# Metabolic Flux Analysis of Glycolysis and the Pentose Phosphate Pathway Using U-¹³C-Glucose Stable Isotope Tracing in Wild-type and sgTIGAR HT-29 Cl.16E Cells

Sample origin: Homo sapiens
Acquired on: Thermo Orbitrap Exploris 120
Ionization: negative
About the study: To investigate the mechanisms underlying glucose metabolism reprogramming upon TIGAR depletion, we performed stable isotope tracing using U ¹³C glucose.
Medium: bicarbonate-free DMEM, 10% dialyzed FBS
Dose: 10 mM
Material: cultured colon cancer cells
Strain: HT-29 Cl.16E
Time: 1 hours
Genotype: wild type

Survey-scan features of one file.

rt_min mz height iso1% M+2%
5.63 337.055 2.2e5 - -
5.64 630.106 1.6e6 - -
5.64 659.111 1.2e6 30 16
5.64 196.036 1.0e6 - -
5.64 197.040 7.3e5 - -
5.64 676.077 6.4e5 34 24
5.64 415.980 4.7e5 - -
5.64 391.022 4.7e5 - -
5.64 140.987 4.1e5 - -
5.64 319.059 4.0e5 - -
5.64 116.026 3.7e5 - -
5.64 88.040 3.3e5 - -
5.64 619.117 3.3e5 - -
5.64 491.069 3.2e5 - -
5.64 692.079 3.2e5 38 -
5.64 416.983 3.1e5 - -
5.64 990.128 2.9e5 40 -
5.64 70.347 2.8e5 - -
5.64 138.980 2.8e5 - -
5.64 114.019 2.4e5 - -
5.64 215.067 2.3e5 - -
5.64 70.904 2.1e5 - -
5.64 339.039 2.0e5 - -
5.64 654.095 1.7e6 30 15
5.64 631.109 1.3e6 - -
5.64 70.235 9.1e5 - -
5.64 70.793 6.7e5 - -
5.64 649.078 6.2e5 30 18
5.64 422.046 5.6e5 21 -
5.64 112.052 5.1e5 - -
5.64 173.009 5.0e5 - -
5.64 314.042 3.8e5 - -
5.64 415.992 2.9e5 - -
5.64 973.162 2.9e5 69 35
5.64 338.036 2.5e5 - -
5.64 697.096 2.4e5 - -
5.64 671.060 2.4e5 33 -
5.64 410.975 2.4e5 - -
5.64 657.104 2.3e5 62 -
5.64 265.012 1.9e5 - -
5.64 202.079 1.1e6 16 -
5.64 203.087 5.3e5 - -
5.64 995.144 4.2e5 53 34
5.64 87.009 3.5e5 13 -
5.64 548.080 3.0e5 - -
5.64 131.035 3.0e5 - -
5.64 968.146 3.0e5 29 -
5.64 194.030 3.0e5 - -
5.64 658.057 2.3e5 - -
5.64 553.097 2.3e5 - -
5.64 210.008 2.3e5 - -
5.65 174.041 1.5e6 14 18
5.65 128.035 7.9e5 - -
5.65 89.024 6.7e5 - -
5.65 417.029 4.2e5 - -
5.65 168.981 4.0e5 - -
5.65 698.058 2.7e5 - -
5.65 220.084 2.2e5 - -
5.65 133.014 1.5e6 5 -
5.65 156.030 4.8e5 - -
5.65 130.051 2.1e5 - -
5.66 85.029 7.3e5 13 -
5.66 101.024 4.8e5 - -
5.66 160.025 4.5e5 - -
5.66 103.040 3.6e5 - -
5.66 88.040 3.4e5 - -
5.66 444.028 2.0e5 - -
5.66 78.959 1.7e6 - -
5.66 232.007 3.9e5 - -
5.66 251.004 2.0e5 - -
5.67 194.906 9.8e5 - -
5.67 168.043 9.4e5 5 -
5.67 243.099 2.0e5 - -
5.67 160.025 1.6e6 8 -
5.67 133.014 1.2e6 - -
5.67 116.035 5.3e5 - -
5.67 282.958 2.9e5 - -
5.67 433.003 2.4e5 - -
5.67 304.061 2.3e5 - -
5.68 417.986 7.7e5 - -
5.68 416.038 6.8e5 - -
5.68 412.970 5.6e5 - -
5.68 411.021 4.6e5 - -
5.68 576.805 3.9e5 - -
5.68 438.020 3.8e5 - -
5.68 168.981 3.8e5 - -
5.68 136.007 2.7e5 - -
5.68 173.009 2.5e5 - -
5.68 124.007 2.2e5 - -
5.68 115.022 1.9e5 - -
5.68 87.009 1.9e5 - -
5.68 426.013 1.5e6 - -
5.68 202.969 9.5e5 - -
5.68 453.018 5.2e5 - -
5.68 195.992 3.4e5 - -
5.68 550.995 2.7e5 - -
5.68 166.975 2.2e5 - -
5.68 393.109 5.1e5 - -
5.68 241.012 4.0e5 - -
5.68 264.952 3.5e5 - -
5.68 552.959 3.3e5 - -
5.68 336.069 2.0e5 - -
5.69 330.879 6.4e5 - -
5.69 397.890 4.4e5 - -
5.69 120.032 2.8e5 - -
5.69 759.179 2.1e5 - -
5.69 394.859 2.0e5 - -
5.69 203.087 1.8e6 - -
5.69 412.870 1.6e6 - -
5.69 196.951 1.4e6 - -
5.69 260.939 6.9e5 - -
5.69 586.854 6.0e5 - -
5.69 684.831 4.9e5 - -
5.69 318.920 4.3e5 - -
5.69 308.978 2.8e5 - -
5.69 652.756 2.8e5 - -
5.69 428.856 2.6e5 - -
5.69 316.910 2.6e5 - -
5.69 618.785 2.0e5 - -
5.70 488.877 1.4e6 - -
5.70 388.945 5.0e5 - -
5.70 160.930 4.8e5 - -
5.70 654.764 3.9e5 - -
5.70 296.882 3.5e5 - -
5.70 532.829 2.5e5 - -
5.70 434.852 5.2e5 - -
5.70 804.218 4.1e5 - -
5.70 521.983 3.6e5 - -
5.70 458.810 2.3e5 - -
5.70 211.001 1.8e5 - -
5.71 80.963 1.1e6 - -
5.71 610.800 5.5e5 - -
5.71 178.973 4.4e5 - -
5.71 606.776 2.7e5 - -
5.71 218.933 2.2e5 - -
5.71 732.721 2.2e5 - -
5.71 177.940 6.3e5 - -
5.71 298.858 4.1e5 - -
5.71 706.813 3.9e5 - -
5.71 188.953 2.0e5 - -
5.72 556.787 5.2e5 - -
5.72 518.845 4.0e5 - -
5.72 258.926 3.8e5 - -
5.72 458.948 3.1e5 - -
5.72 782.808 3.0e5 - -
5.72 74.025 2.5e5 - -
5.72 434.864 1.9e6 - -
5.72 201.071 1.4e6 21 -
5.72 296.895 1.2e6 - -
5.72 534.805 6.3e5 - -
5.72 728.795 5.4e5 - -
5.72 608.836 4.5e5 - -
5.72 554.779 4.3e5 - -
5.72 420.868 3.6e5 - -
5.72 804.790 3.6e5 - -
5.72 474.813 2.3e5 - -
5.72 606.782 2.3e5 - -
5.73 398.886 1.8e6 - -
5.73 174.947 9.3e5 - -
5.73 630.818 7.9e5 - -
5.73 202.932 7.1e5 - -
5.73 510.859 6.9e5 - -
5.73 300.909 2.7e5 - -
5.73 413.870 2.5e5 - -
5.73 237.902 2.3e5 - -
5.73 352.861 2.3e5 - -
5.73 641.090 1.9e5 - -
5.73 316.869 1.9e6 - -
5.73 232.902 4.9e5 - -
5.73 826.772 3.5e5 - -
5.73 279.949 2.2e5 - -
5.73 496.885 1.9e5 - -
5.73 510.848 1.9e5 - -
5.73 254.913 1.1e6 - -
5.73 356.862 3.2e5 - -
5.73 147.030 2.4e5 - -
5.73 290.968 2.1e5 - -
5.73 176.890 2.0e5 - -
5.74 152.986 9.2e5 - -
5.74 717.803 2.1e5 - -
5.74 554.811 2.1e5 - -
5.74 203.074 2.3e5 - -
5.74 259.022 2.2e5 - -
5.74 680.788 2.2e5 - -
5.74 679.806 2.1e5 - -
5.74 229.083 2.0e5 - -
5.75 234.029 4.8e5 - -
5.75 676.745 2.9e5 - -
5.75 228.063 2.1e5 - -
5.75 535.037 8.3e5 17 -
5.75 750.778 4.8e5 - -
5.75 179.884 3.7e5 - -
5.75 296.869 1.9e5 - -
5.76 532.841 1.2e6 - -
5.76 194.900 8.3e5 - -
5.76 229.012 5.8e5 - -
5.76 198.893 4.9e5 - -
5.76 548.815 2.5e5 - -
5.76 91.050 2.1e5 - -
5.76 604.793 1.9e5 - -
